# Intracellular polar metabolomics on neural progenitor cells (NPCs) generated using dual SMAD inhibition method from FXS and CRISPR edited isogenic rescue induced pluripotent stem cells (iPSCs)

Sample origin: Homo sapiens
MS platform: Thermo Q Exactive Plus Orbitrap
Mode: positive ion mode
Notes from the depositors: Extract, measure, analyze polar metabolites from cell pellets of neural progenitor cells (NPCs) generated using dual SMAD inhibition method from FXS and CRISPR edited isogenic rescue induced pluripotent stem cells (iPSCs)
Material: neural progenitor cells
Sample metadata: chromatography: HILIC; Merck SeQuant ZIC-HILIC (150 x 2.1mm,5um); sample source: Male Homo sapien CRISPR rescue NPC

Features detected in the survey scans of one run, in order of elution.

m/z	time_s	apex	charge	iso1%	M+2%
93.057	749	8.9e4	-	-	-
401.050	749	8.8e4	-	-	-
443.150	749	8.3e4	-	-	-
830.587	749	7.9e4	-	-	-
184.060	749	6.1e4	-	-	-
247.106	749	5.5e4	-	-	-
127.050	749	5.3e4	-	-	-
87.056	749	5.3e4	-	-	-
105.074	749	4.8e4	-	-	-
84.045	750	5.5e5	-	-	-
360.032	750	4.1e5	1	17	-
240.050	750	3.8e5	-	-	-
137.079	750	1.8e5	-	-	-
621.443	750	1.7e5	-	-	-
988.704	750	1.6e5	-	-	-
660.172	750	1.0e5	-	-	-
156.029	750	1.0e5	-	-	-
119.086	750	9.9e4	-	-	-
268.045	750	9.5e4	-	-	-
152.034	750	9.4e4	-	-	-
80.518	750	8.1e4	-	-	-
988.818	750	7.7e4	-	-	-
174.040	750	7.5e4	-	-	-
555.146	750	7.4e4	-	-	-
73.903	750	7.0e4	-	-	-
72.045	750	5.7e4	-	-	-
421.181	750	5.6e4	-	-	-
192.138	750	5.2e4	-	-	-
172.112	750	5.1e4	-	-	-
988.761	752	1.6e5	-	-	-
176.034	752	1.3e5	-	-	-
222.039	752	1.3e5	-	-	-
138.018	752	1.2e5	-	-	-
492.182	752	9.4e4	-	-	-
400.053	752	8.0e4	-	-	-
442.023	752	7.0e4	-	-	-
169.133	752	5.6e4	-	-	-
166.050	753	1.4e5	-	-	-
988.466	753	9.4e4	-	-	-
385.072	753	8.6e4	-	-	-
766.775	753	8.1e4	-	-	-
409.144	753	7.5e4	-	-	-
710.792	753	7.4e4	-	-	-
993.502	753	7.0e4	-	-	-
150.091	753	6.1e4	-	-	-
134.117	753	5.2e4	-	-	-
137.066	755	5.0e5	-	-	-
138.068	755	4.7e5	-	-	-
192.102	755	9.4e4	-	-	-
987.465	755	7.2e4	-	-	-
366.040	755	7.1e4	-	-	-
156.102	755	5.5e4	-	-	-
148.060	756	4.7e5	-	-	-
706.081	756	2.3e5	-	-	-
137.085	756	1.1e5	-	-	-
273.653	758	8.0e4	-	-	-
198.079	758	7.8e4	-	-	-
136.097	758	4.4e4	-	-	-
712.147	759	7.9e4	-	-	-
144.102	759	4.6e4	-	-	-
192.113	759	4.3e4	-	-	-
122.086	762	5.2e4	-	-	-
237.163	762	4.8e4	-	-	-
123.060	762	4.5e4	-	-	-
154.097	762	4.4e4	-	-	-
212.105	763	5.4e4	-	-	-
150.112	763	5.1e4	-	-	-
206.067	763	4.1e4	-	-	-
714.641	765	1.9e5	-	-	-
714.892	765	1.5e5	-	-	-
779.426	765	1.2e5	-	-	-
172.112	765	4.8e4	-	-	-
182.092	765	4.8e4	-	-	-
178.035	765	4.8e4	-	-	-
87.056	765	4.0e4	-	-	-
617.947	766	3.2e5	-	-	-
714.725	766	2.0e5	-	-	-
705.795	768	1.4e5	-	-	-
779.698	768	1.2e5	-	-	-
324.216	768	3.4e4	-	-	-
714.808	769	1.7e5	-	-	-
91.055	769	1.0e5	-	-	-
172.133	769	4.3e4	-	-	-
97.040	769	3.9e4	-	-	-
128.107	769	3.6e4	-	-	-
268.115	769	3.3e4	-	-	-
101.116	769	3.3e4	-	-	-
175.108	771	9.3e4	-	-	-
122.077	771	3.9e4	-	-	-
779.517	772	1.2e5	-	-	-
715.142	772	9.4e4	-	-	-
132.089	772	5.1e4	-	-	-
200.092	772	4.9e4	-	-	-
123.060	772	4.2e4	-	-	-
714.558	773	1.9e5	-	-	-
766.698	773	9.7e4	-	-	-
177.095	773	5.2e4	-	-	-
120.066	773	5.0e4	-	-	-
127.050	773	4.8e4	-	-	-
779.607	775	1.8e5	-	-	-
714.975	775	1.3e5	-	-	-
744.677	775	6.2e4	-	-	-
168.113	775	5.7e4	-	-	-
140.126	775	4.3e4	-	-	-
147.068	775	3.8e4	-	-	-
191.081	776	6.1e4	-	-	-
182.092	776	5.9e4	-	-	-
146.129	776	5.1e4	-	-	-
292.186	776	4.5e4	-	-	-
136.067	776	4.4e4	-	-	-
176.116	778	6.4e5	1	8	-
197.101	778	1.9e5	-	-	-
706.368	778	1.9e5	-	-	-
386.206	778	1.1e5	-	-	-
210.112	778	4.9e4	-	-	-
219.109	779	6.3e5	1	10	-
158.092	779	6.1e5	-	-	-
193.097	779	7.8e4	-	-	-
146.117	779	7.2e4	-	-	-
222.112	779	6.7e4	-	-	-
150.091	779	5.5e4	-	-	-
103.087	779	4.5e4	-	-	-
116.071	781	6.2e5	-	-	-
706.224	781	2.0e5	-	-	-
166.064	781	5.0e4	-	-	-
70.066	782	3.3e5	-	-	-
823.760	782	1.4e5	-	-	-
175.134	782	8.6e4	-	-	-
175.103	782	7.2e4	-	-	-
208.133	782	4.7e4	-	-	-
179.154	784	1.0e5	-	-	-
712.148	784	6.9e4	-	-	-
256.983	784	5.3e4	-	-	-
101.116	784	4.9e4	-	-	-
137.107	784	4.5e4	-	-	-
75.094	784	4.4e4	-	-	-
229.166	785	4.2e5	-	-	-
197.092	785	6.4e4	-	-	-
239.149	786	2.2e5	-	-	-
203.175	786	1.7e5	-	-	-
247.176	786	1.6e5	-	-	-
157.108	786	1.4e5	-	-	-
618.448	786	1.3e5	-	-	-
209.140	786	1.0e5	-	-	-
221.139	786	9.4e4	-	-	-
139.106	786	9.2e4	-	-	-
131.129	786	8.9e4	-	-	-
122.060	786	7.6e4	-	-	-
192.113	786	7.4e4	-	-	-
143.118	786	7.0e4	-	-	-
96.064	786	5.7e4	-	-	-
128.082	786	5.3e4	-	-	-
180.138	786	4.4e4	-	-	-
706.081	788	2.0e5	-	-	-
175.144	788	1.3e5	-	-	-
823.594	788	1.2e5	-	-	-
250.051	788	6.9e4	-	-	-
766.775	788	6.8e4	-	-	-
712.219	788	6.3e4	-	-	-
766.620	788	5.8e4	-	-	-
830.673	788	5.5e4	-	-	-
142.106	788	4.8e4	-	-	-
178.072	788	3.9e4	-	-	-
133.101	789	4.1e4	-	-	-
115.050	789	3.6e4	-	-	-
118.082	791	8.8e4	-	-	-
830.590	791	7.6e4	-	-	-
428.036	791	7.3e4	-	-	-
172.133	791	5.2e4	-	-	-
198.079	792	5.9e4	-	-	-
209.092	792	5.5e4	-	-	-
272.185	792	4.6e4	-	-	-
101.060	794	6.6e4	-	-	-
711.862	794	6.4e4	-	-	-
333.168	794	5.3e4	-	-	-
383.217	794	4.9e4	-	-	-
100.040	794	3.4e4	-	-	-
119.086	797	1.2e5	-	-	-
744.679	797	6.4e4	-	-	-
212.084	797	5.3e4	-	-	-
324.217	797	4.7e4	-	-	-
132.089	797	4.7e4	-	-	-
122.096	797	4.6e4	-	-	-
123.051	797	4.5e4	-	-	-
83.086	797	4.3e4	-	-	-
133.079	798	4.4e4	-	-	-
285.200	798	3.6e4	-	-	-
128.107	798	3.6e4	-	-	-
823.425	800	7.1e4	3	94	-
712.007	800	7.1e4	-	-	-
711.790	800	5.7e4	-	-	-
87.056	800	5.4e4	-	-	-
172.112	800	4.9e4	-	-	-
993.302	801	6.8e4	-	-	-
714.558	801	5.4e4	-	-	-
268.119	801	5.0e4	-	-	-
147.092	801	4.4e4	-	-	-
147.068	801	4.3e4	-	-	-
122.086	801	4.1e4	-	-	-
217.950	801	3.5e4	-	-	-
